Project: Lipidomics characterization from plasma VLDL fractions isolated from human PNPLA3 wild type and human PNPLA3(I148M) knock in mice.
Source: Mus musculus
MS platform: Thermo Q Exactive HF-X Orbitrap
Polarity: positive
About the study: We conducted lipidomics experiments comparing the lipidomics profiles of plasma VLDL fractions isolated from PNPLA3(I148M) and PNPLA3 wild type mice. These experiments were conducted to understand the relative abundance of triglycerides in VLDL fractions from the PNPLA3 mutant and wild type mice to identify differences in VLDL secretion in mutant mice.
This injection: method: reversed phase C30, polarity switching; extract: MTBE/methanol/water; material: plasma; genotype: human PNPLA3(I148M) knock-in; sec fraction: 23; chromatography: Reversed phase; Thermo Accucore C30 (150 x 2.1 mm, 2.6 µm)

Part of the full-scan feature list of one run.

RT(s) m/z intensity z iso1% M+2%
1259 986.8907 2.9e5 - - -
1259 979.7720 2.8e5 1 88 -
1259 266.1727 2.5e5 - - -
1259 782.7239 2.0e5 - - -
1259 533.5410 1.9e5 - - -
1259 221.1759 1.6e5 - - -
1260 891.7419 4.9e5 1 42 -
1260 299.1099 3.1e5 - - -
1260 231.1198 2.0e5 - - -
1260 591.5651 1.9e5 - - -
1260 369.2977 1.9e5 - - -
1260 705.6389 5.1e5 - - -
1260 932.8119 3.9e5 - - -
1260 229.1657 3.7e5 - - -
1260 957.8253 2.7e5 1 68 -
1260 406.2933 1.9e5 - - -
1260 309.1305 1.9e5 - - -
1260 385.2924 1.8e5 - - -
1260 224.1501 1.6e5 - - -
1261 374.3029 4.2e5 - - -
1261 517.2566 4.0e5 - - -
1261 931.8089 3.9e5 - - -
1261 275.1232 3.7e5 - - -
1261 365.1358 2.9e5 - - -
1261 283.2244 2.8e5 - - -
1261 409.3119 2.7e5 - - -
1261 309.2276 2.5e5 - - -
1261 437.1936 1.7e5 - - -
1262 955.7717 4.5e5 - - -
1262 215.0790 3.5e5 - - -
1262 392.3135 3.2e5 - - -
1262 227.2117 2.7e5 - - -
1262 237.1335 2.4e5 - - -
1262 571.4615 2.4e5 - - -
1262 770.6908 2.2e5 - - -
1262 248.1241 2.1e5 - - -
1262 219.1450 2.0e5 - - -
1262 341.1933 1.9e5 - - -
1262 242.1248 1.4e5 - - -
1263 310.2349 5.0e5 - - -
